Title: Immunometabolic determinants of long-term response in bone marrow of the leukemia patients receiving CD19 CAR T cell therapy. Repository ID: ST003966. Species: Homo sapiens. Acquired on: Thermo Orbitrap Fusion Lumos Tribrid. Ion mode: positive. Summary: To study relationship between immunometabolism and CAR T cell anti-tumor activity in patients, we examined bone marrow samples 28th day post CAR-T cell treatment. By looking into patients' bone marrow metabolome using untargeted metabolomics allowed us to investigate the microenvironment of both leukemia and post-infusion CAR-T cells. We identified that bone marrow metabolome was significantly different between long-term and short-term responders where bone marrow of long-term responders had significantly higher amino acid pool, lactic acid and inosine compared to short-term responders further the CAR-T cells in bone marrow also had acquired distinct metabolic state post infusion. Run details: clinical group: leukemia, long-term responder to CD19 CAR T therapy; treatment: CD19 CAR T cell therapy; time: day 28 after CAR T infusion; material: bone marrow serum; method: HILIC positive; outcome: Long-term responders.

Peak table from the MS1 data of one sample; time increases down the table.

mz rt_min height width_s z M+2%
225.1851 1.36 1.9e6 3 - -
91.0542 1.36 1.7e6 8 - -
447.3470 1.36 1.4e6 5 1 -
519.4042 1.36 1.3e6 8 - -
189.1638 1.36 1.2e6 4 - -
419.3524 1.36 9.4e5 4 - -
421.3313 1.36 6.9e5 3 - -
261.2213 1.36 6.6e5 4 - -
451.3783 1.36 6.6e5 3 - -
455.3733 1.36 6.3e5 2 - -
619.4903 1.36 5.9e5 5 - -
291.2322 1.36 5.7e5 3 - -
175.1482 1.36 5.5e5 4 - -
128.1069 1.36 5.5e5 23 - -
439.3417 1.36 5.4e5 2 - -
123.0804 1.36 5.4e5 31 - -
429.3366 1.36 5.3e5 5 - -
377.3414 1.36 5.2e5 5 - -
484.4001 1.36 4.7e5 4 - -
235.1546 1.36 4.7e5 7 - -
289.2568 1.36 4.3e5 20 - -
293.2114 1.36 4.3e5 7 - -
417.3365 1.36 3.7e5 6 - -
97.0648 1.36 3.5e5 22 - -
137.0961 1.36 3.4e5 4 - -
195.1378 1.36 2.7e5 16 - -
79.0542 1.36 2.3e5 3 - -
169.1222 1.36 2.1e5 6 - -
168.1020 1.36 2.0e5 3 - -
465.3573 1.37 1.5e6 4 1 -
593.4770 1.37 1.3e6 4 1 -
197.1900 1.37 8.4e5 2 - -
567.4614 1.37 7.4e5 3 - -
315.2530 1.37 6.9e5 5 - -
482.3842 1.37 6.7e5 3 - -
386.2749 1.37 6.4e5 6 - -
401.3418 1.37 6.2e5 6 - -
205.1589 1.37 4.0e5 8 - -
437.3261 1.37 3.4e5 6 - -
419.3157 1.37 3.4e5 8 - -
211.1694 1.37 3.3e5 7 - -
117.0698 1.37 2.9e5 5 - -
131.0855 1.37 2.7e5 7 - -
207.1239 1.37 2.6e5 29 - -
453.3573 1.37 2.6e5 6 - -
149.0961 1.38 1.7e6 70 - -
463.3420 1.38 9.2e5 4 - -
517.3885 1.38 6.7e5 6 - -
81.0447 1.38 6.2e5 109 - -
267.1803 1.38 6.2e5 6 - -
471.3466 1.38 5.6e5 3 - -
380.1679 1.38 5.5e5 24 - -
312.1150 1.38 5.0e5 103 - -
530.4415 1.38 4.9e5 2 - -
509.3820 1.38 4.1e5 7 - -
531.4416 1.38 3.8e5 7 - -
431.3156 1.38 3.8e5 3 - -
584.4886 1.38 3.6e5 4 - -
530.3722 1.38 2.8e5 2 - -
247.0883 1.38 2.8e5 11 - -
173.1325 1.38 2.7e5 23 - -
403.3207 1.38 2.3e5 5 - -
461.2068 1.38 2.1e5 5 - -
555.4422 1.38 1.7e5 2 - -
124.0869 1.39 1.9e6 6 - -
178.2868 1.39 1.1e6 3 - -
495.4044 1.39 8.4e5 4 - -
535.3986 1.39 7.4e5 8 1 -
501.3938 1.39 7.0e5 6 - -
549.4513 1.39 5.1e5 6 - -
591.4612 1.39 4.9e5 6 - -
551.4668 1.39 4.9e5 3 - -
264.1760 1.39 4.8e5 17 - -
166.0975 1.39 4.7e5 19 - -
248.1282 1.39 4.0e5 54 - -
559.3918 1.39 4.0e5 3 - -
499.3787 1.39 3.9e5 6 - -
249.1600 1.39 3.8e5 22 - -
311.1856 1.39 3.8e5 3 - -
473.3626 1.39 3.7e5 7 - -
336.3262 1.39 3.6e5 50 - -
485.3998 1.39 3.5e5 4 - -
526.4100 1.39 3.3e5 2 - -
533.4562 1.39 3.2e5 10 - -
391.2844 1.39 2.9e5 7 - -
191.0703 1.39 2.9e5 18 - -
135.0440 1.39 2.8e5 29 - -
449.3262 1.39 2.6e5 3 - -
250.1438 1.39 2.3e5 12 - -
345.2788 1.39 2.3e5 4 - -
349.3105 1.39 2.2e5 5 - -
115.0541 1.39 2.1e5 5 - -
335.2942 1.39 2.1e5 8 - -
137.1325 1.39 1.9e5 4 - -
169.0972 1.39 1.9e5 24 - -
101.0790 1.40 1.5e6 10 - -
294.1339 1.40 1.5e6 97 - -
379.2842 1.40 1.3e6 3 - -
537.4145 1.40 6.6e5 8 1 -
556.4571 1.40 5.5e5 6 - -
